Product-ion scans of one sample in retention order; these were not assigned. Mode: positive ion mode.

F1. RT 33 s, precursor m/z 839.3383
<masses>839.3375 453.1679 437.1965 425.1360</masses>
<heights>18 100 1 27</heights>

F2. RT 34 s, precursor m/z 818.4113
<masses>818.4092 432.2380 415.2118 404.2068 397.2012 387.1799 281.1378 267.1229 135.0801 119.0853</masses>
<heights>24 47 100 15 2 27 6 2 3 11</heights>

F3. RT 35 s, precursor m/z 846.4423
<masses>846.4405 432.2369 415.2101 413.8924 397.2012 295.1173 281.1383 135.0801 119.0851</masses>
<heights>18 48 100 1 4 4 12 6 14</heights>

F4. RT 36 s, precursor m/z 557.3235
<masses>557.3281 497.2454 497.2038 453.1634 437.1845 372.2409 363.1269 229.0591 143.1534 143.1173</masses>
<heights>43 5 22 5 9 3 5 3 50 100</heights>

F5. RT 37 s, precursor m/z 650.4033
<masses>650.4033 438.2109 437.1940 432.2393 415.2149 281.1299 236.1689 236.1376 219.1743 119.0864</masses>
<heights>100 3 15 5 20 3 4 9 63 5</heights>

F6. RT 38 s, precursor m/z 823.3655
<masses>823.3705 437.1933 409.1621</masses>
<heights>30 100 14</heights>

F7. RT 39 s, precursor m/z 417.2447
<masses>399.2075 283.1425 136.0842 135.0789 133.0635 121.0921 120.0886 119.0852 107.0853 91.0541</masses>
<heights>3 3 5 9 3 17 66 100 3 3</heights>

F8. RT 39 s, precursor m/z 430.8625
<masses>415.2070 414.1835 413.3031 413.1924 395.2952 367.3095 297.1310 279.1163 208.9468 133.0635</masses>
<heights>54 38 23 56 47 14 100 44 14 88</heights>

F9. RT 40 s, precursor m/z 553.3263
<masses>553.3242 536.2167 536.1422 535.3743 491.1282 437.1894 299.0366 139.1215 139.0916 97.0769</masses>
<heights>67 14 11 3 4 5 7 100 4 4</heights>

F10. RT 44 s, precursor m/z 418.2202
<masses>418.2184 401.1787 249.1115 137.0862 136.0833 135.0783 133.0669 121.0917 120.0884 119.0839</masses>
<heights>100 3 5 4 5 8 4 15 46 55</heights>

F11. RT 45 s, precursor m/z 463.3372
<masses>463.3413 446.2361 445.3334 418.2186 417.2176 407.1043 135.0844 121.0926 120.0881 119.0851</masses>
<heights>61 11 18 100 18 18 12 10 22 38</heights>

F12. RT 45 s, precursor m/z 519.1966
<masses>519.1931 459.2166 459.1725 437.1901 416.2250 416.2101 415.2048 343.1180 343.1015 120.0899</masses>
<heights>21 1 16 100 3 2 3 5 3 2</heights>

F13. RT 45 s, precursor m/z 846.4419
<masses>846.4414 432.2379 415.2102 397.2009 295.1172 281.1378 135.0799 119.0853</masses>
<heights>11 25 100 3 2 9 4 10</heights>

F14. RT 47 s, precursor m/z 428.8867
<masses>369.1812 318.9439 318.9216 313.1158 208.9549 135.0790 133.1039 119.0851 98.9845 74.9990</masses>
<heights>45 6 100 10 75 4 17 12 54 6</heights>

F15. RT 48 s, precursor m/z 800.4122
<masses>800.4222 783.3884 432.2393 415.2105 386.2097 369.1821 313.1178 281.1384 135.0803 119.0860</masses>
<heights>20 2 24 100 28 56 13 6 3 9</heights>

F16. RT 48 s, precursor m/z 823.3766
<masses>823.3773 439.1946 438.1920 437.1936 409.1689 408.1811</masses>
<heights>54 1 2 100 25 2</heights>

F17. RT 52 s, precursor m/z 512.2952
<masses>512.3011 495.3922 495.2155 453.1700 413.1962 351.1318 327.2070 279.1221 133.0645 100.1133</masses>
<heights>100 6 7 5 9 5 6 6 5 29</heights>

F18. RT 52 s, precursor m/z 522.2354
<masses>522.2424 505.2190 466.1719 449.1503 437.1965 393.0862 385.1641 337.0245 260.9924 163.0148</masses>
<heights>20 12 2 100 6 45 2 13 6 1</heights>

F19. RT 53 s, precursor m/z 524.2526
<masses>524.2590 507.2273 451.1644 450.1566 433.1527 395.1026 387.1953 377.0935 331.1319 321.0297</masses>
<heights>19 9 100 2 6 18 7 6 12 2</heights>

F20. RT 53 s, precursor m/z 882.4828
<masses>514.3163 498.3020 484.3106 468.3286 468.2873 468.1835 437.1869 415.2114 281.1423 100.1140</masses>
<heights>100 13 8 2 40 3 2 12 2 8</heights>

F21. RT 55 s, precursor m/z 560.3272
<masses>560.3345 543.3679 542.3265 525.2627 504.1522 461.2213 409.2113 353.1854 100.1109 59.0641</masses>
<heights>100 4 3 2 7 50 3 5 4 3</heights>

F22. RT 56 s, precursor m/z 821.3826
<masses>821.3865 453.1747 437.1943 407.1833</masses>
<heights>51 1 89 100</heights>

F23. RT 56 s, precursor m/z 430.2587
<masses>430.2585 413.1977 395.1794 385.2024 279.1231 263.1270 251.1279 151.0786 133.0653 119.0886</masses>
<heights>91 20 4 18 11 4 72 4 100 4</heights>

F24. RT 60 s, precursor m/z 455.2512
<masses>455.2556 438.2376 437.3495 420.3379 419.3360 397.2155 395.2131 395.1779 119.0876 59.0626</masses>
<heights>100 3 2 2 2 2 2 2 1 24</heights>

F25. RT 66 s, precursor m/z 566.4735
<masses>566.4753 549.2682 513.3746 507.2484 506.3229 506.2549 493.1753 383.2538 146.9800 100.1124</masses>
<heights>100 4 5 39 8 9 4 7 8 22</heights>

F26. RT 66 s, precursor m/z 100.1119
<masses>100.1139 83.0872 55.0572 53.0409</masses>
<heights>56 73 100 4</heights>

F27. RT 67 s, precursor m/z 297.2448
<masses>280.1637 279.2308 261.2251 224.1027 206.0887 205.0861 150.0267 149.0230 100.1129 57.0734</masses>
<heights>48 15 4 4 15 6 100 100 3 8</heights>

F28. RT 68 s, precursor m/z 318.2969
<masses>318.2988 301.2669 301.1976 301.1456 283.2593 265.2504 257.9665 256.2638 149.1308 100.1102</masses>
<heights>100 4 2 2 15 8 4 22 3 2</heights>

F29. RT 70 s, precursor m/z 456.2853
<masses>456.2862 439.3501 439.2490 385.3091 337.2126 156.1377 98.0991 88.1166 88.0738 59.0641</masses>
<heights>100 3 3 2 3 16 2 2 2 11</heights>

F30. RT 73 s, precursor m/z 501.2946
<masses>501.3000 456.2962 456.2751 456.2434 419.1799 133.0641 119.0855 59.0634</masses>
<heights>100 1 3 2 2 1 1 22</heights>

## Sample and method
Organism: Homo sapiens
Sample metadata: method: reversed-phase LC-MS, positive mode, QTOF; material: plasma; treatment: peak exercise; clinical group: scleroderma, low risk of PAH
Project: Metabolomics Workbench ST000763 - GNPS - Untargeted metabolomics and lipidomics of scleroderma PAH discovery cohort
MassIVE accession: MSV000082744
